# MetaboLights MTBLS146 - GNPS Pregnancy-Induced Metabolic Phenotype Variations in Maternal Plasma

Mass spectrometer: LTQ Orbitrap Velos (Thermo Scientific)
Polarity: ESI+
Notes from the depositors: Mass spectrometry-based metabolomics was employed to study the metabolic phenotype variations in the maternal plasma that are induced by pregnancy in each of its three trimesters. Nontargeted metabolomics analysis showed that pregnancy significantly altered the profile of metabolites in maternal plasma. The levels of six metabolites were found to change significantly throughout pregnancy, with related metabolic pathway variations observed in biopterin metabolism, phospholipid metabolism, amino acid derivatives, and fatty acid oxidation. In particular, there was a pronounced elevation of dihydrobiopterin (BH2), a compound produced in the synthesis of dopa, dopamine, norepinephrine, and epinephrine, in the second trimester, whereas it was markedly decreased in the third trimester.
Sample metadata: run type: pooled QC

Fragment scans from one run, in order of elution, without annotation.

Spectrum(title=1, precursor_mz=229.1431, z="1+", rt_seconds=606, ms2=[(111.0856, 52), (129.0750, 342), (141.1144, 50), (147.0920, 406), (186.0411, 59), (187.0594, 64), (193.1316, 103), (197.0274, 87), (201.1106, 58), (211.1421, 999)])

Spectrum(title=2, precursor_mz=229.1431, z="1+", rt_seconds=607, ms2=[(111.0915, 67), (129.0255, 354), (147.0083, 418), (184.9301, 45), (186.0327, 42), (187.0840, 53), (193.0933, 136), (197.0132, 91), (201.0202, 49), (211.1014, 999)])

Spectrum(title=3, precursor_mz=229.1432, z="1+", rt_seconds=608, ms2=[(83.0948, 39), (111.1423, 65), (129.0605, 294), (147.0934, 405), (186.1338, 40), (187.1231, 56), (193.1031, 107), (197.0284, 101), (201.0851, 40), (211.0778, 999)])

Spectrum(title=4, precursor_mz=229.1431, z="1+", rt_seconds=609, ms2=[(83.0738, 33), (111.0711, 50), (129.0510, 304), (147.0168, 374), (182.9813, 40), (187.1046, 43), (193.1022, 110), (197.0066, 86), (201.0522, 52), (211.0657, 999)])

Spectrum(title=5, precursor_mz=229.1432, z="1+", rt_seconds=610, ms2=[(111.1072, 49), (129.1044, 282), (141.0980, 30), (147.0915, 344), (187.2321, 32), (193.1371, 92), (197.0671, 80), (199.0355, 30), (201.0091, 34), (211.1068, 999)])

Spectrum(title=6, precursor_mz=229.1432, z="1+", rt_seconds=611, ms2=[(83.0806, 33), (111.0487, 48), (129.0623, 248), (141.1759, 34), (146.9993, 305), (187.0591, 37), (193.0950, 80), (197.0135, 80), (202.0316, 28), (211.0629, 999)])

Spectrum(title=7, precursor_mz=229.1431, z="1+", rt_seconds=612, ms2=[(111.0951, 51), (129.0809, 282), (141.1067, 36), (147.0476, 367), (187.1496, 37), (193.1107, 97), (197.0467, 96), (199.1271, 29), (202.0581, 41), (211.1115, 999)])

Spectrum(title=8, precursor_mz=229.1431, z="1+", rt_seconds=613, ms2=[(111.1406, 58), (129.0786, 291), (147.0707, 351), (187.1317, 42), (193.1526, 105), (197.0669, 103), (201.0853, 40), (202.0909, 41), (211.1653, 999), (212.1144, 51)])

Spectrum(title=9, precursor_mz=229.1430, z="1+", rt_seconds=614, ms2=[(111.1002, 56), (129.0499, 301), (141.0105, 35), (147.0594, 396), (185.1201, 34), (187.0826, 62), (193.0826, 98), (197.0287, 98), (202.0262, 52), (211.0696, 999)])

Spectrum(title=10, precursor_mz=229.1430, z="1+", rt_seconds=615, ms2=[(111.0924, 53), (129.0250, 344), (141.0601, 42), (147.0439, 386), (187.0663, 61), (193.1115, 100), (196.9931, 72), (201.0513, 48), (202.0123, 53), (211.0984, 999)])

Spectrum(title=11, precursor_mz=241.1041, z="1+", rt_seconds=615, ms2=[(179.0951, 318), (180.0763, 970), (181.0549, 393), (194.0920, 697), (195.0465, 275), (197.0157, 229), (209.0897, 440), (213.1034, 165), (222.1219, 999), (223.1128, 722)])

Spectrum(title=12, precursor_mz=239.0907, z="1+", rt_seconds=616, ms2=[(177.2150, 999), (181.1300, 121), (182.1746, 544), (194.1747, 263), (195.0767, 826), (197.0602, 473), (203.2507, 166), (207.0170, 988), (211.0488, 815), (224.1279, 124)])

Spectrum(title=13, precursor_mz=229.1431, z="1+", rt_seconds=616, ms2=[(111.0146, 84), (129.0478, 376), (147.0334, 399), (185.0896, 54), (187.0462, 42), (193.0707, 119), (196.9823, 99), (201.0480, 45), (202.0496, 59), (211.0820, 999)])

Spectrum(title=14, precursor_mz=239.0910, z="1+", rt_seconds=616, ms2=[(193.0708, 742), (221.0766, 999)])

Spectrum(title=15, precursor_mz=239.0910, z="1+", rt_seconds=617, ms2=[(179.1160, 999), (193.1247, 568), (221.1424, 782)])

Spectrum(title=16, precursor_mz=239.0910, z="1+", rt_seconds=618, ms2=[(179.1276, 999), (193.1086, 585), (221.1061, 761)])

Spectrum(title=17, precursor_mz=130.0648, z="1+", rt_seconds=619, ms2=[(57.0575, 38), (84.1031, 999), (85.1218, 74), (87.0946, 491), (101.0803, 56), (103.1322, 81), (109.0433, 29), (111.0949, 25), (112.1145, 215), (113.1382, 104)])

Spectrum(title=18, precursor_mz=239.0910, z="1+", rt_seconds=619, ms2=[(179.1080, 999), (193.1213, 564), (220.2726, 12), (221.1207, 763)])

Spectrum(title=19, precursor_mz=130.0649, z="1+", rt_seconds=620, ms2=[(84.0993, 999), (85.0329, 113), (86.0334, 165), (86.9717, 725), (98.0936, 197), (99.0732, 67), (100.1194, 27), (101.1341, 65), (112.0702, 212), (121.1072, 16)])

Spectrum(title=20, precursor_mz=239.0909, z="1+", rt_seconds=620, ms2=[(131.1337, 11), (179.0861, 999), (193.0694, 586), (220.1072, 11), (221.0669, 800)])

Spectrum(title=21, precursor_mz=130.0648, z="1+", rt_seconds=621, ms2=[(74.0499, 887), (84.0791, 999), (85.1109, 95), (86.0068, 113), (87.0007, 790), (99.0668, 77), (101.0643, 77), (102.0710, 225), (103.1302, 109), (113.0790, 198)])

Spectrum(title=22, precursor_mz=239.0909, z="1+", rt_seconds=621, ms2=[(131.1569, 20), (179.1025, 999), (193.0968, 591), (195.0108, 14), (207.1284, 20), (221.1227, 807)])

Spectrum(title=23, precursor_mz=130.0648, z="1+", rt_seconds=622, ms2=[(84.0681, 999), (85.0612, 170), (86.0651, 99), (86.9853, 899), (99.1081, 79), (100.1089, 62), (101.0430, 88), (108.1252, 51), (112.0794, 345), (113.0621, 156)])

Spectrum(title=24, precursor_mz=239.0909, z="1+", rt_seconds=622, ms2=[(131.1382, 65), (157.1807, 23), (179.0700, 999), (182.1773, 18), (193.0814, 585), (195.0176, 30), (197.0023, 28), (207.0246, 56), (211.0479, 26), (221.0567, 833)])

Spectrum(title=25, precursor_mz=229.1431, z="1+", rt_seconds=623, ms2=[(111.0831, 61), (129.1071, 358), (141.0938, 46), (147.0938, 445), (185.0616, 38), (187.2295, 61), (193.1630, 119), (197.1703, 81), (201.1154, 59), (211.1659, 999)])

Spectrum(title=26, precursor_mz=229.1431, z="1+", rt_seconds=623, ms2=[(83.1032, 46), (111.1273, 55), (129.0845, 347), (141.1343, 46), (147.0401, 421), (187.0937, 45), (193.0970, 114), (197.0431, 92), (201.0985, 52), (211.0989, 999)])

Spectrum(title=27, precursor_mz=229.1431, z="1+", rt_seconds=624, ms2=[(83.1089, 43), (111.0927, 64), (129.0637, 331), (141.1146, 53), (147.0373, 458), (183.1127, 42), (187.2039, 54), (193.1795, 116), (197.1520, 99), (211.0956, 999)])

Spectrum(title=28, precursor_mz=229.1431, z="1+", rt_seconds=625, ms2=[(83.0975, 54), (111.1029, 60), (129.0764, 383), (147.0564, 467), (187.0914, 45), (193.1079, 129), (197.0602, 116), (201.0738, 48), (211.1274, 999), (212.1374, 41)])

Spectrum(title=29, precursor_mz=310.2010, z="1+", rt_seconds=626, ms2=[(91.0590, 45), (93.1108, 174), (107.1048, 42), (121.1233, 548), (131.1045, 81), (149.0835, 390), (167.0982, 117), (251.1901, 999), (277.2567, 104), (278.2826, 100)])

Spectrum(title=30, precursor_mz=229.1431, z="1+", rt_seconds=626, ms2=[(85.0404, 41), (111.1295, 63), (129.0420, 355), (141.0439, 51), (147.0520, 413), (187.1455, 46), (193.0856, 138), (197.0392, 100), (201.1194, 35), (211.1033, 999)])

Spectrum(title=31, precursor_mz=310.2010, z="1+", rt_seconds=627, ms2=[(91.0588, 50), (93.0976, 169), (121.1215, 501), (131.1099, 71), (144.1212, 39), (149.0844, 375), (167.1016, 111), (251.1667, 999), (277.2694, 102), (278.2814, 125)])

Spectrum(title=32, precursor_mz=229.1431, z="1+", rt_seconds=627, ms2=[(85.0277, 54), (111.0501, 62), (129.0472, 340), (147.0480, 407), (183.0480, 62), (187.0511, 39), (193.0747, 122), (197.0713, 97), (201.0730, 64), (211.1010, 999)])

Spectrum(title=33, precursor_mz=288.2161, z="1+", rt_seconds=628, ms2=[(85.0448, 301), (127.1422, 145), (144.0729, 22), (229.1513, 999)])

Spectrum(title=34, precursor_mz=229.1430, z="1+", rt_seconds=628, ms2=[(85.0885, 79), (111.0362, 57), (129.0313, 376), (141.0816, 53), (147.0464, 393), (187.1256, 66), (193.1074, 109), (197.0980, 76), (211.1186, 999), (212.1231, 70)])

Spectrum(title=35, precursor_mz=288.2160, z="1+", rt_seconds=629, ms2=[(85.0704, 334), (127.1399, 156), (229.1616, 999)])

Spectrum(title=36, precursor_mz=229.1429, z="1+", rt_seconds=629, ms2=[(85.0930, 75), (111.0970, 57), (129.0988, 382), (141.1351, 55), (147.0851, 451), (183.0757, 63), (193.1984, 119), (197.1752, 75), (211.1686, 999), (212.1438, 113)])

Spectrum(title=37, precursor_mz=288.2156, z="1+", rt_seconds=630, ms2=[(85.1037, 342), (127.1394, 161), (144.1316, 23), (229.1688, 999), (270.2624, 13)])

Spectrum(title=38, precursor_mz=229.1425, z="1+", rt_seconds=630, ms2=[(111.0764, 58), (129.0865, 350), (141.1025, 56), (147.0578, 498), (183.0582, 53), (187.1864, 77), (193.1404, 126), (197.1288, 87), (201.0822, 67), (211.1760, 999)])

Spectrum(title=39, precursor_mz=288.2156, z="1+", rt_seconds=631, ms2=[(85.0605, 336), (127.1264, 167), (144.1164, 27), (229.1893, 999), (270.2117, 21)])

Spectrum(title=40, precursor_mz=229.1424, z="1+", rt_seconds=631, ms2=[(111.1527, 79), (129.0810, 354), (141.0717, 53), (147.0558, 426), (183.1306, 49), (187.2248, 79), (193.1208, 132), (196.9855, 83), (211.1177, 999), (212.2460, 113)])

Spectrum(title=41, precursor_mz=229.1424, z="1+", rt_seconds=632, ms2=[(111.0421, 74), (129.0429, 420), (147.1502, 459), (187.1388, 81), (193.1091, 115), (197.1010, 74), (201.1103, 45), (202.1201, 33), (211.0934, 999), (212.1150, 107)])

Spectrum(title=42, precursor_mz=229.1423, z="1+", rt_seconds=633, ms2=[(111.1286, 57), (129.0706, 329), (147.0546, 458), (183.0548, 68), (187.0947, 70), (193.1072, 124), (197.0353, 93), (201.0599, 62), (211.1007, 999), (212.1902, 89)])

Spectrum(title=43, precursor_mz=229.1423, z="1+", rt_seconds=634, ms2=[(129.0762, 340), (141.0703, 36), (147.0275, 433), (183.1017, 37), (187.1448, 84), (193.0678, 97), (197.0471, 66), (201.1365, 49), (211.0849, 999), (212.1404, 80)])

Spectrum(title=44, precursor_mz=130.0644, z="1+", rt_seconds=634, ms2=[(84.0157, 999), (85.0145, 111), (86.0188, 121), (87.0366, 321), (97.0437, 43), (98.1335, 102), (102.0781, 225), (109.1102, 30), (112.1229, 191), (113.0508, 49)])

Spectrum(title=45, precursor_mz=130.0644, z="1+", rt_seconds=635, ms2=[(58.0434, 81), (87.1028, 999), (89.0047, 22), (94.9758, 61), (99.0988, 117), (101.1394, 22), (110.0753, 42), (112.1200, 203), (113.1464, 207), (121.0324, 27)])

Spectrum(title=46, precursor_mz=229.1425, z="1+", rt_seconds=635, ms2=[(110.9923, 65), (129.1193, 308), (147.0776, 418), (185.0895, 58), (187.0372, 69), (193.1256, 112), (197.0301, 71), (201.0304, 45), (211.0930, 999), (212.0793, 52)])

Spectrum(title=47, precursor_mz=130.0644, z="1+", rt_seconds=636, ms2=[(71.0680, 45), (85.0168, 199), (86.0287, 92), (86.9716, 999), (88.0529, 88), (91.0980, 142), (98.0552, 71), (100.1046, 135), (101.0338, 51), (112.0963, 671)])

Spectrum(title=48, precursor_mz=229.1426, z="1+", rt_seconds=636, ms2=[(111.0414, 71), (129.0213, 296), (147.0650, 366), (151.1029, 47), (187.0680, 77), (193.0598, 112), (197.1110, 74), (201.1609, 38), (211.1124, 999), (212.2245, 41)])

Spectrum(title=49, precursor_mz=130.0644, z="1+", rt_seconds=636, ms2=[(57.0642, 212), (74.9492, 37), (86.0908, 111), (87.0100, 999), (89.0178, 87), (91.1123, 94), (98.1057, 369), (109.0135, 42)])

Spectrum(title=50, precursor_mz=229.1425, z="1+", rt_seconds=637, ms2=[(111.0933, 51), (129.0725, 371), (146.9972, 434), (151.0937, 49), (183.1109, 53), (187.1573, 85), (193.0757, 133), (197.0975, 105), (211.0863, 999), (212.1479, 59)])

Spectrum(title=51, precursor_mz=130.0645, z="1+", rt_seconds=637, ms2=[(61.0237, 20), (84.0920, 999), (85.0434, 88), (87.0831, 240), (91.0947, 59), (103.0937, 73), (111.0992, 29), (113.1158, 111), (116.1098, 60)])

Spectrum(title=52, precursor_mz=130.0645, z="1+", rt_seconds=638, ms2=[(74.9987, 67), (85.0715, 160), (86.9690, 999), (96.8817, 25), (98.0608, 221), (101.1229, 66), (103.0611, 28), (112.1281, 464)])

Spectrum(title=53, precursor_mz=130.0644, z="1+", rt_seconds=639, ms2=[(84.0925, 999), (85.0651, 255), (86.0886, 299), (87.0505, 927), (88.0798, 119), (91.0960, 53), (100.1087, 49), (101.1057, 63), (112.1252, 378), (113.1065, 245)])

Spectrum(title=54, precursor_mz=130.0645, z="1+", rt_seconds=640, ms2=[(74.0966, 283), (84.0826, 999), (85.0791, 93), (87.0720, 569), (100.1237, 62), (101.0220, 61), (103.0839, 44), (110.1044, 28), (112.1145, 231), (113.1284, 115)])

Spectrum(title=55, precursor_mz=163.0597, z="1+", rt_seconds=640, ms2=[(107.1164, 150), (131.0256, 94), (131.9803, 28), (133.0738, 999), (134.0272, 112), (135.0613, 128), (136.0845, 16), (145.0744, 33), (149.0412, 84), (150.1367, 11)])

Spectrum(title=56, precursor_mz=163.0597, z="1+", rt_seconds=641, ms2=[(107.0195, 119), (121.0557, 22), (131.0981, 109), (131.9564, 55), (133.0336, 999), (134.0157, 128), (134.9965, 130), (145.1498, 34), (149.0547, 107), (150.0421, 16)])

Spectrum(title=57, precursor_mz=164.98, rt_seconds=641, ms2=[(119.0914, 32), (121.0625, 10), (122.0873, 15), (123.1008, 20), (132.9732, 999), (134.1023, 30), (135.0580, 106), (137.0911, 70), (147.1579, 107), (151.0460, 12)])

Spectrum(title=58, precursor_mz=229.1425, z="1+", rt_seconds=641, ms2=[(111.1446, 70), (129.0345, 392), (141.1700, 54), (147.0192, 486), (183.1576, 47), (187.1697, 113), (193.0539, 118), (197.0755, 102), (211.0742, 999), (212.1480, 48)])

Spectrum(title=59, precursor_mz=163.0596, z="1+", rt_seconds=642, ms2=[(89.0662, 26), (107.0560, 62), (121.1209, 27), (131.0087, 125), (131.9959, 38), (133.0588, 999), (134.0362, 108), (135.0562, 148), (145.1484, 35), (149.0727, 120)])

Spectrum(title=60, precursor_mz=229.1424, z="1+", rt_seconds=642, ms2=[(83.0835, 59), (88.0944, 55), (129.0668, 315), (147.0667, 455), (187.1021, 68), (193.1184, 139), (197.1138, 102), (201.0348, 84), (211.1183, 999), (212.1198, 65)])

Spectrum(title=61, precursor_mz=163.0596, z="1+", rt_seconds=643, ms2=[(89.1240, 27), (105.0480, 17), (107.0829, 58), (130.9923, 109), (132.0405, 35), (133.0746, 999), (133.9753, 95), (135.0425, 131), (145.1534, 47), (149.0826, 94)])

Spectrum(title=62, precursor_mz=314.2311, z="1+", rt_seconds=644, ms2=[(135.1501, 107), (144.1335, 20), (153.1835, 172), (157.1137, 11), (171.1502, 25), (255.2608, 999), (296.3273, 10)])

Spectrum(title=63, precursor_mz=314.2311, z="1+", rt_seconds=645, ms2=[(107.1360, 13), (135.1480, 112), (144.1026, 27), (153.1336, 199), (171.1622, 26), (255.2205, 999), (282.3287, 11)])

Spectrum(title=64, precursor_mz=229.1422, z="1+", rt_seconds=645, ms2=[(70.1024, 167), (129.0769, 504), (141.1201, 57), (147.1026, 454), (187.1431, 127), (193.1620, 150), (197.1627, 134), (199.0961, 43), (201.1059, 115), (211.1805, 999)])

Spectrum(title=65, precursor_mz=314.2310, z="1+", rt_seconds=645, ms2=[(107.1403, 14), (135.1321, 122), (144.1554, 21), (153.1398, 158), (171.1237, 25), (255.2067, 999)])

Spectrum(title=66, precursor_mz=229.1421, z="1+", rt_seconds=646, ms2=[(88.1074, 962), (102.1046, 169), (129.1110, 298), (147.0630, 500), (187.1377, 120), (193.1530, 126), (197.1105, 96), (201.1322, 105), (211.1205, 999), (212.0992, 63)])

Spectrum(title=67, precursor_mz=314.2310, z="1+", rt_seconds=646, ms2=[(135.1476, 116), (144.1522, 23), (153.1426, 185), (171.1216, 22), (255.2269, 999), (282.1986, 11), (296.2680, 12)])

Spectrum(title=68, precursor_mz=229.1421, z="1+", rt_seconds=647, ms2=[(70.0913, 192), (88.1210, 999), (89.0514, 71), (111.1439, 71), (129.1193, 312), (147.0712, 332), (187.1950, 67), (193.0830, 139), (197.1667, 88), (211.1233, 786)])

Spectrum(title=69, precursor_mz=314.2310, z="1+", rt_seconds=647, ms2=[(135.1199, 102), (144.0960, 30), (153.0936, 170), (171.1438, 23), (255.1833, 999), (282.2625, 16), (296.2833, 13)])

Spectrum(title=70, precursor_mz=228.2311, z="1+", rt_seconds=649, ms2=[(70.0826, 199), (71.0706, 48), (88.0983, 999), (102.1077, 199), (175.1874, 53), (183.1168, 50), (193.1306, 72), (196.1748, 40), (210.2127, 95), (211.2307, 78)])

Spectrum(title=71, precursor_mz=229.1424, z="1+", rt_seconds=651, ms2=[(102.1033, 41), (111.0775, 96), (129.0899, 307), (146.9961, 418), (187.1201, 125), (193.0946, 117), (197.1440, 80), (201.0982, 61), (211.1482, 999), (212.2583, 47)])

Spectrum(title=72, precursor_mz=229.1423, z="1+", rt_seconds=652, ms2=[(111.0890, 65), (129.0436, 324), (146.9965, 379), (185.1981, 48), (187.1599, 99), (193.0405, 95), (197.0527, 116), (201.0813, 78), (211.0841, 999), (212.0836, 49)])

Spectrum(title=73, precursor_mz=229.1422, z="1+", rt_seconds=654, ms2=[(111.1498, 67), (129.0702, 280), (147.0877, 371), (187.0887, 90), (193.1689, 81), (194.2044, 59), (197.1433, 108), (201.1203, 91), (211.1043, 999), (212.0839, 66)])

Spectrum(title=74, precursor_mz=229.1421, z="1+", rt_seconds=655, ms2=[(129.1180, 326), (147.0556, 330), (169.1291, 43), (187.1641, 86), (193.1631, 109), (194.1515, 57), (197.1456, 125), (201.1762, 65), (211.1776, 999), (212.2437, 65)])

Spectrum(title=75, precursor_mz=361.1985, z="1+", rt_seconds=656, ms2=[(163.1166, 597), (265.2151, 246), (267.2553, 228), (283.2700, 256), (285.2782, 212), (301.2589, 283), (307.2863, 249), (313.2773, 282), (325.2578, 423), (343.2941, 999)])

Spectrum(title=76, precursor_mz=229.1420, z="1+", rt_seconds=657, ms2=[(111.1035, 78), (129.1292, 360), (147.0274, 464), (169.0868, 84), (187.0935, 78), (193.1230, 87), (197.0429, 120), (200.9522, 69), (211.1346, 999), (212.2334, 45)])

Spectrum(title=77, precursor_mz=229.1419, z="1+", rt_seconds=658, ms2=[(111.0524, 74), (129.0988, 331), (147.0475, 382), (187.1535, 118), (193.0757, 108), (194.2168, 61), (197.0807, 177), (201.1713, 96), (211.1523, 999), (212.1577, 79)])

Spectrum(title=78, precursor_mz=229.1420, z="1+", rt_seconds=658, ms2=[(111.0439, 66), (129.0612, 289), (147.0495, 397), (183.1726, 60), (187.1132, 115), (193.1551, 102), (194.2030, 57), (197.0845, 149), (201.1826, 79), (211.1400, 999)])

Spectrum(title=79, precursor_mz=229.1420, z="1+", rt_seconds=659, ms2=[(129.0525, 392), (147.1665, 507), (173.1017, 69), (183.2113, 101), (187.1322, 179), (193.1461, 123), (197.1240, 191), (201.1838, 166), (211.1689, 999), (212.2473, 95)])

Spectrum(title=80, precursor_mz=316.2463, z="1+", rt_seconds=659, ms2=[(155.1706, 195), (255.2376, 32), (256.2299, 23), (257.2677, 999), (270.2162, 51), (271.1435, 46), (284.2172, 38), (288.2675, 43), (298.3312, 122), (299.3019, 56)])

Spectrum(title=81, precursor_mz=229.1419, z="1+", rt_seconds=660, ms2=[(111.1187, 92), (129.1000, 370), (147.0696, 477), (183.1970, 80), (187.2027, 109), (193.1584, 162), (197.1202, 157), (201.1575, 137), (211.1314, 999), (214.1961, 74)])

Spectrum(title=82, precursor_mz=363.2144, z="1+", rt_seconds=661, ms2=[(121.1254, 111), (241.2081, 84), (267.2538, 284), (269.2578, 149), (281.2632, 157), (291.2494, 164), (297.2881, 217), (309.2867, 599), (327.3020, 999), (345.2564, 569)])

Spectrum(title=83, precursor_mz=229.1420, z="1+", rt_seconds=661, ms2=[(111.0858, 54), (129.0956, 351), (147.0198, 451), (183.0817, 68), (187.0767, 130), (193.0995, 128), (197.0808, 162), (201.1900, 82), (211.0802, 999), (212.1975, 100)])

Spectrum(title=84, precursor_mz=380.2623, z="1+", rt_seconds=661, ms2=[(121.0001, 56), (138.9919, 146), (167.0175, 696), (183.0394, 51), (209.1509, 68), (210.0471, 999), (279.1918, 785), (280.1781, 918), (297.1375, 49), (362.2791, 45)])

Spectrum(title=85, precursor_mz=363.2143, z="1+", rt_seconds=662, ms2=[(121.1138, 102), (249.2490, 80), (267.2768, 290), (269.2708, 155), (281.2645, 148), (291.2549, 164), (297.2903, 214), (309.3089, 567), (327.3051, 999), (345.3125, 540)])

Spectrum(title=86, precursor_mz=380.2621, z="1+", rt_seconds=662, ms2=[(121.0393, 58), (139.0516, 155), (167.0414, 674), (183.0160, 53), (209.1177, 57), (210.0795, 842), (279.2651, 752), (280.2027, 999), (297.2041, 49), (362.2990, 32)])

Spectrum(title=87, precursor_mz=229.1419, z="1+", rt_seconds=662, ms2=[(111.1101, 66), (129.0853, 397), (147.0741, 470), (183.1060, 92), (187.0984, 116), (193.1226, 130), (197.1251, 139), (201.1159, 105), (211.0769, 999), (212.0801, 67)])

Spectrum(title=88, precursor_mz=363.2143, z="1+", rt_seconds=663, ms2=[(121.0639, 98), (241.1808, 94), (267.2425, 290), (269.2254, 136), (281.2297, 162), (291.2176, 182), (297.2352, 218), (309.2655, 618), (327.2443, 999), (345.2538, 535)])

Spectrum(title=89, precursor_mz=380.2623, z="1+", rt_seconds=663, ms2=[(121.0942, 58), (139.0530, 158), (167.0899, 657), (181.0513, 34), (183.0611, 42), (209.1464, 56), (210.1161, 759), (279.2602, 735), (280.2532, 999), (297.2161, 42)])

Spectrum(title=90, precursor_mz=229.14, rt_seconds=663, ms2=[(111.1082, 101), (129.0933, 358), (147.0235, 501), (173.1550, 72), (187.1271, 149), (193.0788, 133), (197.1378, 153), (201.0917, 113), (211.1223, 999), (212.2575, 89)])

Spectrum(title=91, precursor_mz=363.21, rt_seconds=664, ms2=[(121.0711, 103), (251.2202, 87), (267.2638, 275), (269.2627, 159), (281.2665, 157), (291.2429, 163), (297.2663, 202), (309.2647, 546), (327.2881, 999), (345.2616, 573)])

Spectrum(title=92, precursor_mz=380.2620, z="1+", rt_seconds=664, ms2=[(121.0102, 45), (138.9852, 129), (153.0128, 38), (167.0284, 467), (181.0191, 84), (183.0273, 34), (209.0993, 154), (210.0587, 999), (279.2077, 485), (280.1756, 666)])

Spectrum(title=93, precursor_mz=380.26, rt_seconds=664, ms2=[(120.9463, 32), (138.9670, 89), (153.0161, 42), (167.0101, 272), (181.0186, 89), (209.0315, 187), (210.0426, 999), (279.1927, 305), (280.1511, 364), (336.2906, 24)])

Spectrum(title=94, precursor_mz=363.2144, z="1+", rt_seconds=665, ms2=[(121.1097, 100), (249.2629, 83), (267.2736, 282), (269.2610, 147), (281.2442, 132), (291.2871, 176), (297.3061, 225), (309.3099, 595), (327.3217, 999), (345.3320, 570)])

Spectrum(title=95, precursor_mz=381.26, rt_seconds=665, ms2=[(139.0597, 300), (153.0733, 196), (167.0688, 780), (168.0654, 174), (181.0583, 391), (209.1852, 871), (211.0604, 531), (279.2091, 548), (280.1821, 999), (281.1857, 250)])

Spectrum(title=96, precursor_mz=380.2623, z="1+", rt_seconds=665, ms2=[(121.0510, 27), (135.0362, 19), (139.0199, 69), (153.0652, 55), (167.0678, 185), (181.0730, 109), (209.1249, 203), (210.1054, 999), (279.2640, 151), (280.2340, 217)])

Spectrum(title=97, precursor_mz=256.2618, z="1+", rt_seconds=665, ms2=[(86.0774, 15), (88.1189, 999), (89.0820, 20), (102.1329, 291), (200.2505, 21), (212.2530, 53), (214.0686, 15), (224.2271, 12), (228.2188, 16), (241.1956, 11)])

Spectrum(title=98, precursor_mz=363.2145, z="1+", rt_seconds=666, ms2=[(121.0950, 118), (267.2726, 280), (269.2625, 153), (279.2596, 88), (281.2526, 153), (291.2756, 169), (297.2589, 214), (309.2571, 616), (327.2983, 999), (345.3239, 565)])

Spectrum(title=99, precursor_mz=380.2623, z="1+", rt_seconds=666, ms2=[(139.0666, 263), (153.0867, 215), (167.0779, 608), (168.0586, 144), (181.0810, 432), (209.2120, 999), (211.0637, 637), (279.2006, 410), (280.2169, 687), (281.2240, 179)])

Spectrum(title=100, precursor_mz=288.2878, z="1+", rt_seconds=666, ms2=[(102.1366, 20), (106.1383, 999), (227.2874, 20), (271.3363, 13)])

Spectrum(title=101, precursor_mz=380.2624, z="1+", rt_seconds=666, ms2=[(121.0836, 22), (139.0271, 61), (153.0273, 43), (167.0603, 136), (181.0417, 97), (209.1074, 209), (210.0793, 999), (211.0351, 23), (279.2112, 101), (280.2015, 156)])

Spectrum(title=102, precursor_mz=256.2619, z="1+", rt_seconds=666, ms2=[(88.1054, 999), (89.0831, 18), (102.1366, 295), (211.1450, 16), (224.1954, 12), (228.2663, 15), (238.2512, 50)])

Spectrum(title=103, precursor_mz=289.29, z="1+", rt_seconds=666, ms2=[(88.1131, 999), (89.1105, 78), (102.1042, 91), (107.0813, 274), (244.2942, 59), (270.3353, 938), (271.3347, 241)])

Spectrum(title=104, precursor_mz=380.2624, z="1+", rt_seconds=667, ms2=[(139.0436, 296), (153.0643, 202), (167.0928, 539), (168.0777, 152), (181.0780, 484), (209.1640, 999), (211.0846, 807), (279.2171, 306), (280.2295, 606), (281.2220, 185)])

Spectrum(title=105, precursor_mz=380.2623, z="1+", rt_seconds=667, ms2=[(138.9938, 60), (153.0413, 51), (167.0266, 131), (181.0357, 104), (209.0863, 217), (210.0541, 999), (211.0095, 28), (279.1968, 94), (280.1955, 135), (336.3008, 22)])

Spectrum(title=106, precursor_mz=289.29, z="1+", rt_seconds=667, ms2=[(85.1638, 16), (88.1302, 265), (89.1304, 24), (102.1586, 21), (106.1167, 999), (107.1299, 81), (244.3228, 11), (270.3525, 238), (271.3373, 77)])

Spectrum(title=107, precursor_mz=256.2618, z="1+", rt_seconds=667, ms2=[(88.1187, 999), (89.0469, 23), (102.1410, 259), (200.2283, 14), (211.1609, 12), (228.1671, 11), (238.2580, 37), (241.2228, 11)])

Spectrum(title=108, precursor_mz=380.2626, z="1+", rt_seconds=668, ms2=[(120.9870, 21), (135.0107, 22), (138.9803, 58), (153.0331, 52), (167.0294, 114), (181.0305, 108), (209.1057, 229), (210.0545, 999), (279.1769, 76), (280.2078, 112)])

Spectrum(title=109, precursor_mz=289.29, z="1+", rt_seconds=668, ms2=[(88.1237, 999), (107.1285, 473), (244.3030, 51), (257.1558, 15)])

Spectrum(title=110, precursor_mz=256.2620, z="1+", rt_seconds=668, ms2=[(86.0850, 15), (88.1119, 999), (89.1005, 28), (102.1057, 229), (212.2693, 56), (213.1981, 13), (224.0961, 12), (229.0535, 18), (238.2253, 31), (239.1412, 12)])

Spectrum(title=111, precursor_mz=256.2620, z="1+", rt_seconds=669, ms2=[(86.1197, 11), (88.1163, 999), (89.0453, 21), (102.0886, 238), (212.2375, 60), (213.1654, 12), (226.1832, 11), (241.0185, 11)])

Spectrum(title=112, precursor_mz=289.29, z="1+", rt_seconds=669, ms2=[(85.2538, 11), (88.1388, 317), (89.1324, 38), (102.1585, 67), (106.1246, 999), (107.1184, 124), (244.3448, 55), (245.3486, 19), (270.3774, 738), (271.3773, 327)])

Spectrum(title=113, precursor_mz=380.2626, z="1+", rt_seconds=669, ms2=[(135.0046, 21), (138.9838, 47), (152.9970, 54), (167.0289, 103), (181.0231, 109), (209.0917, 237), (210.0521, 999), (211.0218, 24), (279.2163, 51), (280.1943, 82)])

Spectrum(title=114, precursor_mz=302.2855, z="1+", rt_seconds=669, ms2=[(104.1133, 222), (131.1275, 138), (132.0910, 638), (173.1303, 129), (183.1326, 210), (201.1362, 999), (202.1277, 427), (228.2321, 90), (246.2584, 177), (285.2207, 132)])

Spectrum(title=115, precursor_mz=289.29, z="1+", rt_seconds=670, ms2=[(88.1332, 180), (89.1309, 10), (102.1769, 86), (106.1442, 486), (107.1251, 29), (226.3045, 13), (244.3732, 70), (270.3838, 999), (271.3685, 150)])

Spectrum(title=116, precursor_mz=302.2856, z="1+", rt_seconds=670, ms2=[(104.1088, 186), (131.1412, 99), (132.1267, 516), (173.1317, 137), (183.1640, 222), (201.1686, 999), (202.1386, 371), (228.2591, 90), (246.2792, 179), (285.2713, 199)])

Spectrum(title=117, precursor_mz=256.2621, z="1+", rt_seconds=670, ms2=[(88.1057, 999), (89.0367, 29), (102.1299, 295), (212.1985, 73), (213.0703, 22), (214.1550, 20), (224.1718, 26), (228.1729, 21), (229.0728, 36), (238.2115, 64)])

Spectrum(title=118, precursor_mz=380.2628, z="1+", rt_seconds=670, ms2=[(135.0489, 22), (139.0368, 46), (153.0408, 50), (167.0624, 85), (181.0518, 107), (209.1030, 223), (210.0916, 999), (211.0596, 28), (279.2285, 36), (280.2255, 71)])
